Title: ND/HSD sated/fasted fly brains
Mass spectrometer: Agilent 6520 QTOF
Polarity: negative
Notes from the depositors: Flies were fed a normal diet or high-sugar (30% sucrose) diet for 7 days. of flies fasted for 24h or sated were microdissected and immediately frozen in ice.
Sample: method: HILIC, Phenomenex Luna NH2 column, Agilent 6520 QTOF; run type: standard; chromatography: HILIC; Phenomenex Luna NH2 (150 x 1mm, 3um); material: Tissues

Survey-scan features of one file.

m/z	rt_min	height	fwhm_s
554.823	23.15	9.0e2	5
283.264	23.15	7.8e2	14
254.956	23.15	7.6e2	17
295.887	23.15	5.5e2	38
459.828	23.15	5.4e2	25
272.882	23.16	1.4e3	74
416.872	23.16	1.3e3	41
378.986	23.16	8.1e2	42
208.071	23.16	8.0e2	38
424.951	23.16	7.5e2	12
701.801	23.16	6.2e2	16
294.993	23.16	5.5e2	19
536.889	23.18	1.4e3	15
196.907	23.18	1.3e3	18
560.806	23.18	9.8e2	49
431.836	23.18	9.6e2	29
622.824	23.18	9.2e2	30
96.971	23.18	8.5e2	15
366.985	23.18	8.1e2	10
438.940	23.18	7.4e2	10
272.885	23.20	1.3e3	10
150.938	23.20	1.1e3	23
362.923	23.20	8.1e2	6
640.782	23.20	7.4e2	28
276.880	23.20	7.0e2	41
138.979	23.20	6.7e2	16
672.746	23.20	5.8e2	16
348.856	23.20	5.7e2	20
699.793	23.20	5.7e2	32
726.788	23.20	5.6e2	37
330.906	23.21	1.4e3	13
138.938	23.21	1.3e3	49
476.924	23.21	1.1e3	10
372.970	23.21	9.7e2	69
259.019	23.21	9.1e2	15
759.770	23.21	8.0e2	54
683.793	23.21	7.4e2	9
464.941	23.21	6.6e2	9
329.031	23.21	6.4e2	39
364.981	23.21	6.3e2	10
134.972	23.23	1.2e3	33
639.784	23.23	9.4e2	46
614.872	23.23	6.7e2	6
254.906	23.25	1.4e3	57
197.037	23.25	1.0e3	6
252.924	23.25	9.2e2	9
491.799	23.25	8.1e2	35
356.993	23.25	7.8e2	18
175.955	23.25	7.0e2	20
520.932	23.25	6.6e2	10
492.802	23.25	6.1e2	26
684.786	23.25	5.6e2	28
735.778	23.25	5.5e2	8
212.912	23.26	1.2e3	20
374.856	23.26	9.8e2	12
275.016	23.26	9.4e2	16
253.020	23.26	7.5e2	31
672.753	23.26	7.3e2	17
309.506	23.26	7.2e2	10
171.139	23.26	6.6e2	20
418.907	23.26	6.5e2	19
478.840	23.26	6.5e2	13
313.903	23.26	5.9e2	5
786.757	23.26	5.8e2	30
595.790	23.28	9.1e2	17
516.797	23.28	8.8e2	6
442.018	23.28	6.9e2	7
581.818	23.28	5.7e2	14
198.954	23.30	9.3e2	12
176.980	23.30	8.7e2	22
760.762	23.30	8.3e2	11
168.965	23.30	6.8e2	15
285.048	23.31	8.5e2	27
442.012	23.31	6.0e2	6
141.016	23.33	8.1e2	20
259.013	23.33	7.3e2	15
197.040	23.33	7.3e2	15
176.046	23.36	9.8e2	38
275.018	23.36	9.3e2	24
276.931	23.36	8.5e2	18
538.803	23.38	6.2e2	50
176.931	23.40	1.4e3	10
630.792	23.40	8.8e2	39
358.880	23.41	1.2e3	76
212.917	23.41	9.3e2	15
198.956	23.41	7.4e2	10
271.878	23.41	6.7e2	10
254.907	23.43	1.4e3	43
553.816	23.43	1.1e3	52
254.955	23.43	7.8e2	12
716.761	23.43	7.1e2	28
356.849	23.45	6.3e2	26
698.752	23.45	5.6e2	26
956.974	23.46	8.8e2	28
459.836	23.46	6.5e2	10
373.861	23.46	6.0e2	35
516.800	23.48	7.4e2	5
167.026	23.50	6.6e2	8
735.767	23.50	6.4e2	51
435.086	23.50	6.2e2	22
196.907	23.51	1.2e3	15
726.780	23.51	5.5e2	14
639.779	23.53	1.1e3	25
364.889	23.53	1.0e3	49
804.755	23.53	6.3e2	20
340.892	23.53	5.9e2	6
708.776	23.53	5.7e2	25
330.901	23.55	1.0e3	19
613.784	23.55	1.0e3	22
254.959	23.55	9.7e2	10
176.980	23.55	9.1e2	16
198.953	23.55	8.6e2	8
672.750	23.55	8.0e2	25
287.911	23.55	7.9e2	36
276.929	23.55	7.9e2	35
276.880	23.55	7.7e2	39
614.784	23.55	6.7e2	60
452.826	23.55	5.6e2	13
348.850	23.55	5.5e2	6
235.920	23.55	5.4e2	24
317.891	23.56	7.6e2	45
551.817	23.56	7.1e2	22
555.817	23.56	5.5e2	15
272.879	23.58	1.1e3	6
374.855	23.58	9.9e2	10
314.891	23.58	9.3e2	10
168.963	23.58	8.0e2	17
478.846	23.58	7.6e2	29
143.108	23.60	8.5e2	35
174.057	23.60	6.2e2	12
248.972	23.60	6.1e2	24
167.023	23.61	5.4e2	16
141.018	23.63	7.0e2	8
356.843	23.63	6.0e2	11
197.903	23.63	5.6e2	17
339.897	23.65	1.0e3	44
544.847	23.65	8.3e2	13
285.047	23.65	7.2e2	27
595.785	23.68	9.9e2	10
175.953	23.68	6.1e2	5
115.077	23.68	5.5e2	7
209.934	23.68	5.4e2	23
255.235	23.70	1.0e3	7
313.904	23.70	6.7e2	32
1041.040	23.71	1.4e3	60
314.893	23.71	1.0e3	4
630.792	23.71	8.0e2	29
425.063	23.71	6.1e2	9
674.782	23.71	5.7e2	18
196.905	23.73	1.4e3	27
319.890	23.75	5.7e2	30
516.802	23.76	1.0e3	10
784.146	23.76	8.1e2	26
345.006	23.76	7.9e2	21
216.914	23.76	6.3e2	27
337.061	23.76	6.2e2	62
742.757	23.76	5.8e2	57
356.851	23.76	5.6e2	10
657.792	23.78	1.3e3	74
155.060	23.78	1.2e3	34
208.069	23.78	1.1e3	37
332.017	23.78	1.0e3	11
595.794	23.78	9.3e2	15
371.540	23.78	8.4e2	11
984.004	23.78	6.4e2	31
717.767	23.78	5.8e2	9
560.805	23.80	1.3e3	133
330.906	23.80	1.1e3	18
640.788	23.80	7.5e2	12
390.863	23.80	7.4e2	17
332.885	23.80	5.7e2	9
702.795	23.81	5.5e2	17
598.817	23.81	5.5e2	29
733.765	23.81	5.5e2	18
399.863	23.83	1.3e3	138
98.953	23.83	1.0e3	60
397.039	23.83	6.5e2	13
597.814	23.83	6.5e2	7
698.765	23.83	6.1e2	17
708.777	23.83	5.6e2	11
388.545	23.85	1.5e3	20
344.002	23.85	1.2e3	10
212.913	23.85	1.2e3	29
792.105	23.85	1.1e3	10
176.044	23.85	9.5e2	12
254.909	23.85	9.1e2	5
613.787	23.85	8.5e2	10
581.813	23.85	8.4e2	41
198.956	23.85	8.4e2	8
276.882	23.85	7.4e2	18
378.528	23.85	7.3e2	11
658.791	23.86	1.2e3	106
432.832	23.86	1.2e3	44
465.002	23.86	1.0e3	14
254.955	23.86	9.4e2	14
786.757	23.86	8.2e2	30
174.059	23.86	7.7e2	11
176.977	23.86	6.4e2	15
312.984	23.86	6.2e2	9
271.878	23.86	5.9e2	14
